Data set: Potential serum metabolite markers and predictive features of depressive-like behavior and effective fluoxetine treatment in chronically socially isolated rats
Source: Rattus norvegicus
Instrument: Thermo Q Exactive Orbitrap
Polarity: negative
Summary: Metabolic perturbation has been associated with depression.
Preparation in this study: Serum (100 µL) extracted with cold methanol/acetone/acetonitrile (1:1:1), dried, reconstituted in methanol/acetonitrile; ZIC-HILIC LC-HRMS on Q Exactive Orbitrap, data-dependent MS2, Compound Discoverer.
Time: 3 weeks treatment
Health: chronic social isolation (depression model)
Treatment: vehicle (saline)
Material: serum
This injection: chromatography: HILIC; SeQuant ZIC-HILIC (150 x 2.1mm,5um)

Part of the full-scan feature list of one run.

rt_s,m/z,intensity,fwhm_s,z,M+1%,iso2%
475,106.9821,1.7e5,10,-,-,-
475,180.8138,1.2e5,17,-,-,-
475,207.9946,1.1e5,27,-,-,-
475,89.0026,1.1e5,40,-,-,-
475,94.9816,6.2e4,10,-,-,-
475,416.9958,4.9e4,23,-,-,-
475,167.0029,3.2e4,20,-,-,-
475,182.8112,2.7e4,17,-,-,-
475,84.9912,2.4e4,73,-,-,-
475,134.0008,2.1e4,70,-,-,-
475,80.9753,2.0e4,20,-,-,-
475,203.0377,1.8e4,24,-,-,-
475,194.0828,1.5e4,70,-,-,-
478,92.0351,4.9e5,23,-,-,-
478,526.2941,3.3e5,13,-,-,-
478,528.3098,2.5e5,17,-,-,-
478,506.3250,2.2e5,20,-,-,-
478,494.3251,2.0e5,10,-,-,-
478,255.0804,1.7e5,13,-,-,-
478,262.1296,1.4e5,10,-,-,-
478,508.3403,1.1e5,13,-,-,-
478,144.1041,1.1e5,10,-,-,-
478,188.0935,8.0e4,10,-,-,-
478,73.0296,6.8e4,17,-,-,-
478,122.9771,4.8e4,17,-,-,-
478,160.8979,4.5e4,20,-,-,-
478,189.9324,2.1e4,57,-,-,-
478,152.0000,1.7e4,17,-,-,-
478,171.0421,1.6e4,17,-,-,-
482,346.0812,4.8e5,10,-,-,-
482,597.3047,4.2e5,13,-,-,-
482,153.0316,4.1e5,10,-,-,-
482,595.2887,3.8e5,13,1,30,-
482,504.3095,1.9e5,10,-,-,-
482,310.1143,1.8e5,10,-,-,-
482,239.0775,1.6e5,10,-,-,-
482,220.0830,1.5e5,13,-,-,-
482,585.3051,1.4e5,10,-,-,-
482,300.0086,1.1e5,10,-,-,-
482,283.2634,9.0e4,17,-,-,-
482,160.0415,8.5e4,13,-,-,-
482,313.0928,5.6e4,20,-,-,-
482,162.8950,5.0e4,20,-,-,-
482,430.0313,4.2e4,20,-,-,-
482,193.0723,3.3e4,13,-,-,-
482,89.0428,3.3e4,17,-,-,-
482,232.9320,3.1e4,17,-,-,-
482,100.0050,2.0e4,20,-,-,-
482,268.9971,1.9e4,13,-,-,-
482,177.0301,1.8e4,20,-,-,-
482,145.0881,1.7e4,60,-,-,-
482,182.0468,1.7e4,13,-,-,-
482,148.0345,1.6e4,30,-,-,-
482,164.8919,1.5e4,17,-,-,-
482,325.1840,1.4e4,20,-,-,-
482,94.0056,1.2e4,20,-,-,-
482,229.9369,1.2e4,17,-,-,-
485,134.8664,3.2e5,17,-,-,-
485,75.0089,2.4e5,60,-,-,-
485,258.0566,2.3e5,10,-,-,-
485,231.9319,2.3e5,24,-,-,-
485,136.8644,1.2e5,20,-,-,-
485,255.2326,9.0e4,13,-,-,-
485,447.0603,5.9e4,20,-,-,-
485,173.0099,5.3e4,17,-,-,-
485,152.9874,4.9e4,17,-,-,-
485,187.9426,4.6e4,33,-,-,-
485,157.0155,4.1e4,20,-,-,-
485,157.8728,4.1e4,27,-,-,-
485,324.0724,3.6e4,24,-,-,-
485,138.0208,3.1e4,77,-,-,-
485,188.9500,2.9e4,37,-,-,-
485,163.9093,2.8e4,17,-,-,-
485,134.0188,1.8e4,27,-,-,-
485,110.0261,1.7e4,20,-,-,-
485,78.9582,1.6e4,13,-,-,-
485,229.9526,1.5e4,20,-,-,-
485,203.9372,1.1e4,20,-,-,-
485,119.0264,1.1e4,20,-,-,-
488,171.1148,5.2e5,10,-,-,-
488,215.0334,3.2e5,13,-,-,-
488,285.0615,1.9e5,10,-,-,-
488,242.0521,1.6e5,13,-,-,-
488,217.0301,1.2e5,13,-,-,-
488,155.8753,9.7e4,24,-,-,-
488,308.0776,5.7e4,20,-,-,-
488,146.0470,3.0e4,17,-,-,-
488,89.0076,2.8e4,10,-,-,-
488,192.9295,2.5e4,57,-,-,-
488,115.0221,2.3e4,20,-,-,-
488,146.9246,1.3e4,27,-,-,-
488,147.0674,1.1e4,24,-,-,-
488,194.9250,1.1e4,27,-,-,-
492,878.5922,2.3e5,10,-,-,-
492,190.9292,1.9e5,47,-,-,-
492,104.0445,3.1e4,189,-,-,-
492,102.9499,2.1e4,57,-,-,-
492,204.0307,2.0e4,10,-,-,-
495,850.5608,5.1e5,14,-,-,-
495,146.9397,7.9e4,47,-,-,-
495,195.0516,5.8e4,17,-,-,-
495,329.0875,3.7e4,14,-,-,-
495,235.9265,2.0e4,37,-,-,-
499,870.5862,9.3e4,13,1,64,-
499,812.5808,8.4e4,13,-,-,-
499,171.9478,5.1e4,10,-,-,-
499,215.0679,3.3e4,13,-,-,-
499,868.5711,3.1e4,17,-,-,-
502,800.5448,2.6e5,20,1,46,-
502,522.2837,2.0e5,23,1,23,-
502,816.5754,1.4e5,10,1,62,-
502,524.2993,9.5e4,30,1,27,-
502,98.9078,1.5e4,17,-,-,-
505,111.0213,3.5e5,20,-,-,-
505,776.5451,2.6e5,13,1,46,-
505,244.1091,2.0e5,13,-,-,-
505,774.5301,2.0e5,10,-,-,-
505,209.0671,2.0e5,33,-,-,-
505,520.2676,1.7e5,23,1,23,-
505,310.0017,1.5e5,13,-,-,-
505,788.5451,1.4e5,17,-,-,-
505,186.0723,7.8e4,13,-,-,-
505,742.5317,7.5e4,20,1,38,-
505,790.5590,5.2e4,13,-,-,-
505,793.5351,3.7e4,13,-,-,-
505,76.0125,1.0e4,34,-,-,-
508,238.1298,4.8e5,13,-,-,-
508,71.0139,4.5e5,13,1,6,-
508,344.1348,4.0e5,13,-,-,-
508,101.0254,2.9e5,63,1,11,-
508,184.0753,2.8e5,13,-,-,-
508,846.5872,1.6e5,17,1,47,16
508,842.5559,1.1e5,20,-,-,-
508,844.5695,7.0e4,20,1,50,-
508,193.0360,5.8e4,23,-,-,-
508,255.0722,5.5e4,26,-,-,-
508,788.5817,4.9e4,13,-,-,-
508,233.1547,1.1e4,24,-,-,-
512,764.5816,2.4e5,10,-,-,-
512,764.5454,1.4e5,13,-,-,-
512,858.5507,1.2e5,13,-,-,-
512,790.5972,1.1e5,13,1,46,-
512,239.0774,1.1e5,23,-,-,-
512,560.2629,6.9e4,16,-,-,-
512,89.0154,5.9e4,46,-,-,-
512,816.5395,4.8e4,10,-,-,-
512,792.5748,4.7e4,16,-,-,-
512,118.0172,1.7e4,36,-,-,-
515,113.0258,4.9e5,19,-,-,-
515,285.0825,3.5e5,13,-,-,-
515,143.0360,3.3e5,16,-,-,-
515,180.0602,3.1e5,16,1,15,-
515,248.1140,3.0e5,13,1,12,-
515,329.0924,3.0e5,10,-,-,-
515,144.1041,2.7e5,10,-,-,-
515,310.1505,2.7e5,10,-,-,-
515,188.0935,2.3e5,13,-,-,-
515,315.0930,2.3e5,26,-,-,-
515,157.0991,1.9e5,10,-,-,-
515,131.0361,1.7e5,19,-,-,-
515,293.1758,1.3e5,39,-,-,-
515,267.0720,1.2e5,16,-,-,-
515,299.0981,7.8e4,26,-,-,-
515,428.1772,7.5e4,23,-,-,-
515,163.0621,7.3e4,20,-,-,-
515,874.5450,6.5e4,13,-,-,-
515,162.8949,5.8e4,16,-,-,-
515,160.8979,5.2e4,20,-,-,-
515,125.0257,4.8e4,23,-,-,-
515,300.0751,4.4e4,20,-,-,-
515,85.0299,4.0e4,39,-,-,-
515,78.9862,3.9e4,16,-,-,-
515,292.1399,3.7e4,26,-,-,-
515,89.0377,3.7e4,33,-,-,-
515,162.0499,3.2e4,23,-,-,-
515,202.1092,1.6e4,30,-,-,-
515,203.9373,1.6e4,26,-,-,-
518,147.0310,4.1e5,23,-,-,-
518,75.0089,3.8e5,30,-,-,-
518,140.0113,3.8e5,10,-,-,-
518,207.0514,3.4e5,20,1,10,-
518,230.9971,2.4e5,13,-,-,-
518,117.0206,2.2e5,23,-,-,-
518,116.9299,2.0e5,16,-,-,-
518,116.9085,1.9e5,36,-,-,-
518,137.1056,1.7e5,10,-,-,-
518,144.0465,1.7e5,13,-,-,-
518,317.0206,1.5e5,13,-,-,-
518,161.0102,1.2e5,23,-,-,-
518,457.2356,1.1e5,20,-,-,-
518,245.0433,8.7e4,19,-,-,-
518,433.2355,6.7e4,23,1,25,-
518,140.9873,6.6e4,33,-,-,-
518,120.9024,5.8e4,39,-,-,-
518,120.0137,5.7e4,33,-,-,-
518,144.0313,5.4e4,13,-,-,-
518,278.1067,5.3e4,10,-,-,-
518,131.0474,5.0e4,36,-,-,-
518,447.0603,4.9e4,13,-,-,-
518,96.0100,4.9e4,29,-,-,-
518,160.0450,4.8e4,16,-,-,-
518,115.0049,4.5e4,30,-,-,-
518,172.0260,4.2e4,16,-,-,-
518,275.0538,4.1e4,29,-,-,-
518,265.1477,4.0e4,10,-,-,-
518,89.0355,3.9e4,39,-,-,-
518,283.0782,3.8e4,20,-,-,-
518,195.0515,3.7e4,16,-,-,-
518,191.0204,3.4e4,16,-,-,-
518,116.0730,3.0e4,33,-,-,-
518,78.9191,3.0e4,16,-,-,-
518,165.0413,2.9e4,36,-,-,-
518,173.0825,2.8e4,43,-,-,-
518,117.9299,2.8e4,30,-,-,-
518,187.0982,2.6e4,49,-,-,-
518,285.0309,2.6e4,16,-,-,-
518,185.1188,2.5e4,36,-,-,-
518,118.0523,2.5e4,26,-,-,-
518,88.0046,2.5e4,60,-,-,-
518,172.0989,2.1e4,30,-,-,-
518,236.1055,1.8e4,20,-,-,-
521,86.0002,1.8e5,33,-,-,-
521,717.3270,1.2e5,10,-,-,-
521,263.0633,1.1e5,13,-,-,-
521,774.8398,8.5e4,10,2,98,-
521,157.0893,5.9e4,16,-,-,-
521,187.9425,4.3e4,26,-,-,-
521,171.9479,4.1e4,46,-,-,-
521,113.0006,2.9e4,43,-,-,-
521,232.9316,2.6e4,13,-,-,-
521,82.9464,1.8e4,20,-,-,-
521,203.0568,1.3e4,60,-,-,-
525,112.0529,2.2e5,13,-,-,-
525,851.6276,1.2e5,13,-,-,-
525,293.0487,6.2e4,20,-,-,-
525,135.9721,3.7e4,16,-,-,-
525,823.5939,3.4e4,16,-,-,-
525,127.0162,2.3e4,56,-,-,-
525,127.0413,2.0e4,33,-,-,-
525,326.1092,1.6e4,20,-,-,-
525,149.0255,1.5e4,47,-,-,-
528,855.6605,4.5e5,10,1,47,-
528,89.0474,1.0e5,56,-,-,-
528,853.6442,7.4e4,13,-,-,-
528,227.1406,3.7e4,26,-,-,-
531,71.0139,3.6e5,30,-,-,-
531,276.0174,3.0e5,10,-,-,-
531,829.6449,1.8e5,13,-,-,-
531,182.9975,5.6e4,17,-,-,-
535,139.0524,4.9e5,13,-,-,-
535,775.5978,2.5e5,13,-,-,-
535,773.5818,1.9e5,13,-,-,-
535,182.0138,1.7e5,13,-,-,-
535,831.6585,9.5e4,17,1,53,-
535,89.0187,4.8e4,36,-,-,-
535,803.6291,4.5e4,13,-,-,-
538,224.0238,4.1e5,10,-,-,-
538,300.0393,4.0e5,20,1,14,-
538,733.5507,3.7e5,13,-,-,-
538,687.5399,2.9e5,13,-,-,-
538,175.0367,2.1e5,13,-,-,-
538,117.0570,1.9e5,222,-,-,-
538,132.0315,1.4e5,13,-,-,-
538,381.1876,9.6e4,10,-,-,-
538,143.0715,4.7e4,13,-,-,-
538,294.1791,2.8e4,36,-,-,-
541,378.2415,4.2e5,13,-,-,-
541,748.4250,3.0e5,10,-,-,-
541,180.0344,1.7e5,16,-,-,-
541,145.0518,7.3e4,93,-,-,-
541,845.6756,3.7e4,16,-,-,-
541,144.0677,3.1e4,96,-,-,-
544,91.9744,9.7e4,16,-,-,-
544,62.9286,8.7e4,13,-,-,-
544,552.3089,7.3e4,23,-,-,-
544,60.0373,4.5e4,16,-,-,-
544,183.0054,3.1e4,23,-,-,-
548,506.3250,4.8e5,13,1,35,-
548,612.3881,4.3e5,13,-,-,-
548,266.0880,2.4e5,10,-,-,-
548,198.0236,6.6e4,99,-,-,-
551,608.3574,3.8e5,13,1,29,-
551,562.3161,2.2e5,13,-,-,-
551,62.7045,2.1e5,10,-,-,-
551,552.3313,1.9e5,17,-,-,-
551,279.2328,1.1e5,13,-,-,-
551,494.3252,8.1e4,13,-,-,-
551,256.0595,6.8e4,33,-,-,-
551,158.0469,5.0e4,17,-,-,-
554,154.0586,3.3e5,10,-,-,-
554,255.2330,2.9e5,17,1,22,-
554,135.0860,2.9e5,10,-,-,-
554,720.3939,1.8e5,13,-,-,-
554,152.9874,1.3e5,16,-,-,-
554,582.3406,9.0e4,17,-,-,-
558,556.3179,5.4e5,20,1,51,20
558,91.0300,3.2e5,16,-,-,-
558,478.2934,2.0e5,13,-,-,-
558,544.3181,1.8e5,13,-,-,-
558,604.3256,1.4e5,16,-,-,-
561,594.2964,4.9e5,10,-,-,-
561,578.3018,3.7e5,20,1,38,33
561,710.3661,3.5e5,16,1,33,35
561,136.8642,2.5e5,16,-,-,-
561,230.9973,1.5e5,49,-,-,-
561,155.8752,1.0e5,16,-,-,-
561,734.3645,5.7e4,23,-,-,-
561,157.8725,5.5e4,16,-,-,-
561,92.9755,3.8e4,136,-,-,-
561,90.0195,3.1e4,66,-,-,-
564,125.8744,4.8e5,16,-,-,-
564,248.0343,3.6e5,20,-,-,-
564,127.8715,3.2e5,26,-,-,-
564,198.8090,3.1e5,36,-,-,-
564,378.2414,3.1e5,16,-,-,-
564,196.8122,2.3e5,36,-,-,-
564,313.0563,1.4e5,16,-,-,-
564,380.2573,1.3e5,29,-,-,-
564,117.0570,1.3e5,56,-,-,-
564,546.2956,1.3e5,16,-,-,-
568,214.9515,2.4e5,23,-,-,-
568,207.8376,1.9e5,26,-,-,-
568,205.8402,1.7e5,33,-,-,-
571,341.8943,4.7e5,16,-,-,-
571,305.9179,3.8e5,13,-,-,-
571,217.0162,3.2e5,23,-,-,-
571,85.0299,2.9e5,16,-,-,-
571,343.8916,2.2e5,13,-,-,-
571,217.1149,2.2e5,16,-,-,-
571,216.9433,1.4e5,16,-,-,-
571,268.0363,1.2e5,23,-,-,-
571,89.0156,1.1e5,33,-,-,-
571,89.0350,8.5e4,33,-,-,-
571,110.9003,5.0e4,29,-,-,-
574,131.0361,5.0e5,20,-,-,-
574,376.0394,4.5e5,16,-,-,-
574,214.9476,4.1e5,16,-,-,-
574,165.0412,3.6e5,16,-,-,-
574,374.0423,3.0e5,13,-,-,-
574,215.0135,3.0e5,16,-,-,-
574,285.0613,2.2e5,20,-,-,-
574,218.0405,1.7e5,20,-,-,-
574,91.9741,1.4e5,19,-,-,-
574,482.0458,1.2e5,13,-,-,-
574,700.1709,8.5e4,26,-,-,-
577,72.9432,4.4e5,23,-,-,-
577,291.0664,3.4e5,13,-,-,-
577,215.0505,3.2e5,29,-,-,-
577,200.8061,1.4e5,36,-,-,-
577,203.7996,1.2e5,36,-,-,-
577,82.9544,9.8e4,16,-,-,-
581,130.0885,3.7e5,29,-,-,-
581,292.1402,2.5e5,23,-,-,-
581,145.0153,2.4e5,23,-,-,-
581,328.1169,1.8e5,23,-,-,-
581,162.8330,1.6e5,29,-,-,-
581,173.9982,1.4e5,13,-,-,-
581,96.9230,1.3e5,20,-,-,-
581,135.8959,1.2e5,16,-,-,-
581,182.9977,1.0e5,16,-,-,-
581,197.7991,1.0e5,29,-,-,-
581,168.8370,6.2e4,20,-,-,-
581,111.0213,5.7e4,13,-,-,-
584,125.9476,5.4e5,13,-,-,-
584,349.0023,4.5e5,13,-,-,-
584,313.0974,4.4e5,10,-,-,-
584,82.9723,3.7e5,16,-,-,-
584,128.0366,3.0e5,55,-,-,-
584,153.8696,2.4e5,20,-,-,-
584,82.9545,2.3e5,16,-,-,-
584,192.0520,2.2e5,16,-,-,-
584,197.0227,2.0e5,16,-,-,-
584,91.9674,1.6e5,13,-,-,-
584,170.8342,1.2e5,20,-,-,-
584,84.9517,1.2e5,16,-,-,-
584,159.8461,1.0e5,23,-,-,-
584,157.0145,9.6e4,23,-,-,-
584,233.0432,7.9e4,10,-,-,-
584,161.0101,7.0e4,39,-,-,-
584,172.8309,5.8e4,16,-,-,-
584,151.0410,5.0e4,78,-,-,-
587,123.9505,5.0e5,13,-,-,-
587,303.9794,4.8e5,13,-,-,-
587,250.9763,4.7e5,13,-,-,-
587,464.9862,4.2e5,10,-,-,-
587,354.9856,4.2e5,10,-,-,-
587,246.9823,3.9e5,13,-,-,-
587,460.9919,3.6e5,13,-,-,-
587,108.9211,3.4e5,13,-,-,-
587,74.9403,3.4e5,13,-,-,-
587,299.9854,2.6e5,16,-,-,-
587,409.9857,2.6e5,10,-,-,-
587,136.8928,2.4e5,23,-,-,-
587,155.8668,1.6e5,13,-,-,-
587,127.9447,1.5e5,16,-,-,-
587,466.9827,1.3e5,26,-,-,-
587,116.0366,4.8e4,62,-,-,-
590,219.8457,2.9e5,13,-,-,-
590,258.8188,1.9e5,20,-,-,-
590,227.1041,1.8e5,13,-,-,-
